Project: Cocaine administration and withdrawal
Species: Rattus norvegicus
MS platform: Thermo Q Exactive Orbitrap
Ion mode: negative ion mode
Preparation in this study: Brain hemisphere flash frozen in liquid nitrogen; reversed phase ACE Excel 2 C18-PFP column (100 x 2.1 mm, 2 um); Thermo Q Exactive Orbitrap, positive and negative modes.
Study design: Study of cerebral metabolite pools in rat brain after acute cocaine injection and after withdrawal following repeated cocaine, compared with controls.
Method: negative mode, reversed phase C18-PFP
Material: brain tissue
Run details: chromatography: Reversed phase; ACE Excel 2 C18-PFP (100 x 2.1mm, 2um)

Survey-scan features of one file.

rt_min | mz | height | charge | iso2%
4.74 | 401.0 | 7.1e3 | - | -
4.75 | 250.8 | 1.0e4 | - | -
4.75 | 272.8 | 6.9e3 | - | -
4.77 | 380.2 | 7.6e3 | - | -
4.78 | 320.2 | 2.9e4 | 1 | -
4.78 | 213.1 | 1.5e4 | - | -
4.78 | 342.2 | 1.0e4 | - | -
4.78 | 193.1 | 6.4e3 | - | -
4.78 | 205.0 | 6.2e3 | - | -
4.78 | 356.2 | 1.8e4 | - | -
4.78 | 425.1 | 1.7e4 | 1 | -
4.78 | 303.2 | 1.6e4 | - | -
4.78 | 281.2 | 9.1e3 | - | -
4.78 | 355.4 | 8.5e3 | - | -
4.79 | 363.0 | 2.0e4 | - | -
4.79 | 502.4 | 6.4e3 | - | -
4.81 | 359.3 | 4.1e4 | 1 | -
4.81 | 374.3 | 3.5e4 | 1 | -
4.81 | 348.0 | 2.0e4 | 1 | -
4.81 | 227.1 | 1.6e4 | - | -
4.81 | 350.0 | 1.0e4 | - | -
4.81 | 527.7 | 6.4e3 | - | -
4.81 | 209.1 | 1.3e4 | 1 | -
4.81 | 808.7 | 9.5e3 | - | -
4.81 | 315.1 | 8.4e3 | - | -
4.81 | 550.3 | 6.0e3 | - | -
4.82 | 505.9 | 2.5e4 | 1 | 19
4.82 | 428.3 | 1.4e4 | 1 | 17
4.82 | 317.2 | 1.2e4 | 1 | -
4.82 | 471.4 | 8.2e3 | - | -
4.82 | 477.3 | 7.4e3 | - | -
4.82 | 534.2 | 6.0e3 | 1 | -
4.83 | 859.3 | 1.2e4 | - | -
4.83 | 402.2 | 8.8e3 | - | -
4.83 | 260.1 | 6.7e3 | - | -
4.84 | 364.3 | 8.6e3 | - | -
4.85 | 345.5 | 2.9e4 | 1 | -
4.85 | 344.5 | 2.2e4 | - | -
4.85 | 343.5 | 1.9e4 | - | -
4.85 | 342.5 | 1.5e4 | - | -
4.85 | 341.4 | 8.8e3 | - | -
4.85 | 367.4 | 6.5e3 | - | -
4.85 | 999.8 | 5.1e4 | - | -
4.85 | 857.1 | 4.3e4 | - | -
4.85 | 861.4 | 1.4e4 | - | -
4.85 | 912.7 | 8.3e3 | - | -
4.86 | 156.2 | 3.6e4 | - | -
4.86 | 213.2 | 3.3e4 | 1 | -
4.86 | 335.3 | 2.4e4 | 1 | -
4.86 | 243.2 | 1.3e4 | - | -
4.86 | 325.2 | 1.0e4 | 1 | -
4.86 | 453.3 | 8.0e3 | - | -
4.86 | 322.3 | 6.0e3 | - | -
4.87 | 693.5 | 1.9e4 | 1 | -
4.87 | 337.3 | 1.8e4 | - | -
4.87 | 915.0 | 8.3e3 | - | -
4.88 | 287.2 | 3.0e4 | - | -
4.88 | 239.2 | 8.5e3 | 1 | -
4.88 | 391.1 | 8.4e3 | - | -
4.88 | 392.3 | 6.2e3 | - | -
4.88 | 455.4 | 3.8e4 | 1 | -
4.88 | 383.2 | 9.7e3 | - | -
4.88 | 101.0 | 9.5e3 | - | -
4.88 | 477.4 | 9.2e3 | - | -
4.88 | 180.2 | 8.4e3 | - | -
4.88 | 348.3 | 8.0e3 | - | -
4.88 | 386.4 | 7.7e3 | - | -
4.88 | 431.3 | 7.5e3 | - | -
4.88 | 503.2 | 6.5e3 | - | -
4.89 | 394.3 | 4.9e4 | 1 | 13
4.89 | 397.3 | 4.3e4 | 1 | -
4.89 | 357.3 | 1.1e4 | 1 | -
4.89 | 481.0 | 1.1e4 | - | -
4.89 | 491.3 | 8.5e3 | - | -
4.89 | 416.3 | 8.3e3 | - | -
4.89 | 944.5 | 7.2e3 | - | -
4.89 | 502.4 | 7.0e3 | - | -
4.90 | 938.3 | 2.8e4 | 1 | -
4.90 | 380.4 | 2.5e4 | - | -
4.90 | 229.1 | 1.9e4 | - | -
4.90 | 184.1 | 1.6e4 | - | -
4.90 | 809.2 | 1.4e4 | - | -
4.90 | 236.2 | 1.2e4 | - | -
4.90 | 309.3 | 1.0e4 | - | -
4.90 | 298.3 | 7.8e3 | - | -
4.90 | 618.4 | 7.2e3 | - | -
4.90 | 330.2 | 6.5e3 | - | -
4.90 | 838.1 | 6.3e3 | - | -
4.90 | 548.9 | 6.3e3 | - | -
4.90 | 303.1 | 6.0e3 | - | -
4.90 | 446.1 | 6.0e3 | - | -
4.90 | 187.5 | 3.8e4 | - | -
4.90 | 381.2 | 2.2e4 | - | -
4.90 | 223.1 | 1.1e4 | - | -
4.90 | 382.2 | 1.1e4 | - | -
4.90 | 379.2 | 9.7e3 | - | -
4.90 | 367.2 | 8.5e3 | - | -
4.90 | 374.3 | 7.9e3 | - | -
4.90 | 706.2 | 6.0e3 | - | -
4.91 | 260.1 | 1.5e4 | - | -
